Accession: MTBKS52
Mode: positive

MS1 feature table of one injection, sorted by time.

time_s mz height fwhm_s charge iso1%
800 223.987 2.1e1 9 - -
800 458.238 1.2e1 4 - -
801 111.520 5.2e1 77 - -
801 110.018 2.8e1 16 - -
801 545.384 1.6e1 5 - -
801 591.086 1.4e1 4 - -
801 137.963 1.4e1 6 - -
801 593.098 1.2e1 5 - -
802 112.515 2.7e1 4 - -
802 492.187 1.8e1 4 - -
802 113.965 2.5e1 20 - -
804 184.986 5.2e1 18 - -
804 354.281 2.9e1 4 - -
804 335.257 4.1e1 4 - -
804 115.964 2.9e1 11 - -
804 354.266 2.7e1 6 - -
805 243.887 3.1e1 11 - -
805 165.990 1.8e1 8 - -
805 284.913 1.3e1 5 - -
807 143.962 4.7e1 7 - -
807 492.281 1.5e1 4 - -
807 336.326 5.6e1 5 - -
807 140.994 3.0e1 6 - -
808 144.977 1.2e1 3 - -
809 141.989 2.2e1 4 - -
809 543.187 1.2e1 3 - -
809 304.973 3.5e1 4 - -
810 1021.447 3.2e1 4 - -
810 524.363 2.6e1 5 - -
810 271.591 1.2e1 6 - -
811 302.980 6.7e1 4 - -
811 537.185 4.9e1 7 - -
811 918.523 2.4e1 4 - -
811 100.012 1.6e1 17 - -
811 531.270 1.3e1 5 - -
811 137.963 1.2e1 4 - -
811 565.219 1.2e1 3 - -
811 491.271 6.3e1 11 - -
811 184.984 4.0e1 5 - -
811 182.965 3.3e1 7 - -
811 482.388 1.7e1 4 - -
811 245.885 1.3e1 4 - -
811 111.117 1.2e1 4 - -
812 417.243 4.4e1 5 - -
812 578.193 3.3e1 4 - -
812 893.485 5.4e1 8 1 47
812 888.522 5.0e1 7 - -
812 509.282 4.9e1 6 - -
812 464.205 3.5e1 6 - -
812 141.982 3.0e1 3 - -
812 1022.465 2.0e1 3 - -
812 421.346 1.3e1 4 - -
812 247.057 1.2e1 6 - -
813 464.214 3.0e1 5 - -
813 543.177 2.5e1 8 - -
813 713.190 1.6e1 3 - -
813 711.188 3.3e1 9 - -
813 528.319 2.7e1 5 - -
813 1019.461 1.9e1 5 - -
813 438.378 1.6e1 6 - -
814 540.187 5.7e1 9 - -
814 917.505 5.1e1 8 1 34
814 484.275 4.4e1 8 - -
814 336.325 6.0e1 5 - -
814 894.466 2.8e1 4 - -
814 539.693 1.7e1 5 - -
814 1018.455 1.6e1 5 - -
815 511.224 4.6e1 6 2 57
815 711.204 4.1e1 6 - -
815 304.978 3.9e1 6 - -
815 291.608 3.8e1 6 - -
815 512.237 2.9e1 5 - -
815 115.965 2.4e1 10 - -
815 1020.452 1.6e1 3 - -
815 567.173 1.1e1 4 - -
815 917.519 3.9e1 9 - -
815 1123.366 1.2e1 6 - -
816 530.381 3.3e1 5 - -
816 967.543 2.7e1 4 - -
816 506.257 4.3e1 10 1 29
816 536.188 3.6e1 6 - -
816 973.426 1.8e1 6 - -
816 418.244 1.4e1 5 - -
817 271.092 4.7e1 10 - -
817 300.977 3.2e1 9 - -
817 512.215 2.6e1 6 - -
817 443.345 2.1e1 7 - -
817 101.070 1.6e1 5 - -
817 685.118 1.5e1 5 - -
817 582.222 1.3e1 6 - -
817 158.967 2.1e1 6 - -
817 538.199 2.1e1 3 - -
817 241.883 1.8e1 5 - -
818 542.179 1.6e1 4 - -
818 186.983 2.7e1 4 - -
819 290.609 3.7e1 3 - -
819 101.507 1.3e1 9 - -
819 100.011 1.8e1 9 - -
820 340.354 2.5e1 2 - -
820 156.994 1.4e1 7 - -
